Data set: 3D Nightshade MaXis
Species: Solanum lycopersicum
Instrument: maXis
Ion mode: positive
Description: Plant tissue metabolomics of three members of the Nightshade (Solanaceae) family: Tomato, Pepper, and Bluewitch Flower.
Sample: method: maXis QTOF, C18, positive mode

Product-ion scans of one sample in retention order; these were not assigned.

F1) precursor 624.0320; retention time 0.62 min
peak_mz = [622.0285, 540.0042, 477.9888, 393.9696, 558.0154, 415.9737, 455.9872, 475.9934, 413.9746, 624.0279]
rel_int = [100, 12, 6, 4, 4, 4, 3, 3, 2, 2]

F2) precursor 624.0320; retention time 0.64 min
peak_mz = [622.0295, 540.0049, 477.9874, 558.0146, 393.9694, 475.9939, 455.9845, 541.0043, 413.9760, 415.9723, 624.0331, 331.9510]
rel_int = [100, 17, 8, 6, 5, 5, 4, 3, 3, 3, 3, 2]

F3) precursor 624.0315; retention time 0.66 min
peak_mz = [622.0286, 540.0042, 477.9889, 558.0162, 393.9684, 475.9931, 413.9734, 415.9730]
rel_int = [100, 12, 5, 4, 3, 3, 3, 2]

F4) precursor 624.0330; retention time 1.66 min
peak_mz = [622.0292, 540.0050, 477.9875, 558.0140, 393.9687, 455.9858, 475.9925, 415.9731, 541.0071, 413.9756, 624.0332]
rel_int = [100, 13, 6, 5, 4, 4, 4, 3, 2, 2, 2]

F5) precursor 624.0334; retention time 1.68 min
peak_mz = [622.0289, 540.0042, 558.0151, 477.9891, 393.9687, 455.9866, 475.9918, 415.9714, 413.9751, 624.0325, 541.0045, 331.9534]
rel_int = [100, 13, 6, 6, 4, 4, 4, 3, 3, 2, 2, 2]

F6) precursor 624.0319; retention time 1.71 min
peak_mz = [622.0284, 540.0052, 477.9890, 558.0153, 393.9695, 455.9865, 331.9531, 475.9921, 415.9703, 624.0304, 541.0094]
rel_int = [100, 14, 6, 5, 5, 4, 3, 3, 3, 2, 2]

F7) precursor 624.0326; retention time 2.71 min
peak_mz = [622.0284, 540.0042, 477.9875, 558.0169, 475.9911, 393.9699, 455.9861, 624.0308, 541.0081, 415.9689, 413.9764]
rel_int = [100, 13, 6, 5, 4, 4, 3, 3, 3, 2, 2]

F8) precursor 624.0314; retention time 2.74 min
peak_mz = [622.0291, 540.0045, 477.9867, 558.0162, 475.9932, 393.9691, 455.9870, 624.0319, 415.9729, 331.9518, 541.0099]
rel_int = [100, 13, 7, 5, 4, 3, 3, 2, 2, 2, 2]

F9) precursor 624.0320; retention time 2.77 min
peak_mz = [622.0289, 540.0052, 477.9880, 558.0140, 475.9921, 455.9871, 393.9706, 415.9714, 624.0330, 413.9734]
rel_int = [100, 15, 6, 5, 4, 3, 3, 3, 2, 2]

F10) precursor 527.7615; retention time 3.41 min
peak_mz = [527.7617, 414.3339, 456.1968, 518.7557, 163.0583, 519.2542, 157.1010, 415.3376, 479.1389, 145.0502, 456.6914, 147.1159, 446.7381, 133.1038]
rel_int = [100, 9, 8, 7, 6, 6, 6, 5, 5, 4, 4, 4, 3, 3]

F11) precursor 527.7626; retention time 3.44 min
peak_mz = [527.7607, 518.7563, 456.1964, 519.2555, 414.3363, 456.6990, 145.0486, 415.3413, 519.7617, 115.0409, 253.1953, 520.2621, 446.7255, 133.0989]
rel_int = [100, 13, 8, 6, 6, 5, 4, 4, 4, 4, 3, 3, 2, 2]

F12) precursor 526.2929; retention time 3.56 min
peak_mz = [519.7679, 416.3498, 457.2039, 520.2602, 145.0493, 457.7061, 161.1319, 417.3540, 255.2094, 163.0602, 479.1323, 127.0378, 462.7401, 520.7635]
rel_int = [100, 81, 79, 53, 49, 45, 43, 42, 39, 30, 21, 18, 17, 17]

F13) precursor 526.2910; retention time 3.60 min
peak_mz = [457.2023, 416.3510, 519.7605, 145.0473, 457.7040, 520.2600, 255.2104, 161.1329, 417.3568, 479.1387, 483.2280]
rel_int = [100, 79, 74, 66, 52, 50, 41, 32, 26, 26, 21]

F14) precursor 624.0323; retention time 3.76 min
peak_mz = [622.0287, 540.0051, 477.9890, 558.0137, 455.9873, 475.9926, 393.9681, 413.9777, 624.0330, 331.9515, 541.0086, 415.9700]
rel_int = [100, 17, 7, 5, 4, 4, 4, 3, 2, 2, 2, 2]

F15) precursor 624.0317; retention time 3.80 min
peak_mz = [622.0287, 540.0048, 477.9877, 558.0154, 475.9919, 393.9699, 455.9863, 624.0328, 413.9747, 415.9710, 331.9539]
rel_int = [100, 13, 6, 5, 4, 4, 3, 3, 2, 2, 2]

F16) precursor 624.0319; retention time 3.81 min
peak_mz = [622.0285, 540.0049, 477.9879, 558.0145, 475.9926, 393.9690, 455.9865, 331.9533, 624.0313, 541.0039, 413.9749]
rel_int = [100, 14, 8, 7, 4, 4, 3, 3, 2, 2, 2]

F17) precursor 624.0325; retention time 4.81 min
peak_mz = [622.0288, 540.0054, 477.9883, 393.9698, 558.0143, 475.9909, 413.9759, 331.9523, 541.0082, 455.9886, 289.9426, 415.9731, 624.0339, 351.9583]
rel_int = [100, 15, 6, 5, 5, 4, 3, 3, 3, 3, 3, 2, 2, 2]

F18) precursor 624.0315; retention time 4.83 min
peak_mz = [622.0280, 540.0050, 477.9880, 475.9906, 558.0168, 393.9707, 455.9867, 624.0318, 413.9764, 415.9721, 331.9522, 541.0076]
rel_int = [100, 14, 6, 5, 5, 4, 4, 3, 3, 2, 2, 2]

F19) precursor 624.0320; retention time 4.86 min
peak_mz = [622.0284, 540.0048, 477.9879, 558.0166, 475.9919, 393.9700, 415.9700, 455.9853, 541.0087, 331.9537, 413.9767, 624.0341]
rel_int = [100, 14, 6, 5, 4, 3, 3, 2, 2, 2, 2, 2]

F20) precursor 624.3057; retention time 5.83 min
peak_mz = [622.0287, 624.3073, 540.0050, 477.9911, 393.9686, 558.0153, 475.9931, 455.9881, 415.9698, 351.9587, 413.9778, 289.9406]
rel_int = [100, 36, 15, 7, 6, 5, 5, 5, 3, 3, 3, 3]

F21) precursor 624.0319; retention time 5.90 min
peak_mz = [622.0284, 540.0048, 477.9878, 558.0142, 393.9698, 475.9901, 624.0305, 455.9865, 331.9535, 413.9750]
rel_int = [100, 16, 6, 5, 4, 3, 2, 2, 2, 2]

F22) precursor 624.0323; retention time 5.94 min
peak_mz = [622.0289, 540.0056, 477.9872, 558.0145, 475.9916, 393.9689, 455.9851, 415.9711, 331.9534, 624.0323, 245.9351]
rel_int = [100, 13, 6, 5, 4, 4, 3, 3, 2, 2, 2]

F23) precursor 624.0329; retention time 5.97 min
peak_mz = [622.0286, 540.0052, 477.9883, 558.0143, 475.9932, 393.9699, 455.9866, 415.9723, 624.0366, 331.9510]
rel_int = [100, 13, 6, 5, 5, 4, 3, 3, 3, 2]

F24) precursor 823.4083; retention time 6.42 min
peak_mz = [823.4089, 201.1134]
rel_int = [100, 3]

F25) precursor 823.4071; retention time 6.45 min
peak_mz = [823.4081]
rel_int = [100]

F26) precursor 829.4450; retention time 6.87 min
peak_mz = [184.0729, 134.9815, 595.3593, 581.2490, 539.3394, 483.2690, 164.0052, 292.0286, 361.0990, 445.2542, 470.2561, 391.2460, 303.1541, 185.0738]
rel_int = [100, 19, 11, 9, 9, 8, 8, 7, 7, 7, 6, 6, 6, 5]

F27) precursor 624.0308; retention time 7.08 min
peak_mz = [622.0291, 540.0052, 477.9884, 455.9839, 558.0150, 393.9703, 475.9915, 415.9740, 624.0312, 413.9749, 331.9540]
rel_int = [100, 15, 8, 5, 4, 4, 4, 4, 3, 3, 2]

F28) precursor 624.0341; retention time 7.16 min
peak_mz = [622.0284, 540.0049, 477.9878, 475.9921, 558.0157, 393.9706, 415.9722, 351.9584, 541.0039, 624.0309, 455.9856, 457.9813, 331.9557, 413.9765]
rel_int = [100, 17, 8, 7, 5, 4, 3, 3, 3, 3, 3, 2, 2, 2]

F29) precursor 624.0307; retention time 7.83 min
peak_mz = [622.0291, 540.0070, 477.9882, 558.0159, 393.9675, 475.9933, 624.0283, 413.9736, 541.0065, 415.9711]
rel_int = [100, 11, 6, 5, 4, 3, 3, 3, 3, 2]

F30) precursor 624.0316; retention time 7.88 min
peak_mz = [622.0290, 540.0062, 477.9877, 558.0142, 393.9689, 475.9930, 624.0318, 541.0047, 331.9543, 455.9868, 413.9761, 269.9356]
rel_int = [100, 16, 10, 5, 5, 5, 4, 3, 3, 3, 2, 2]
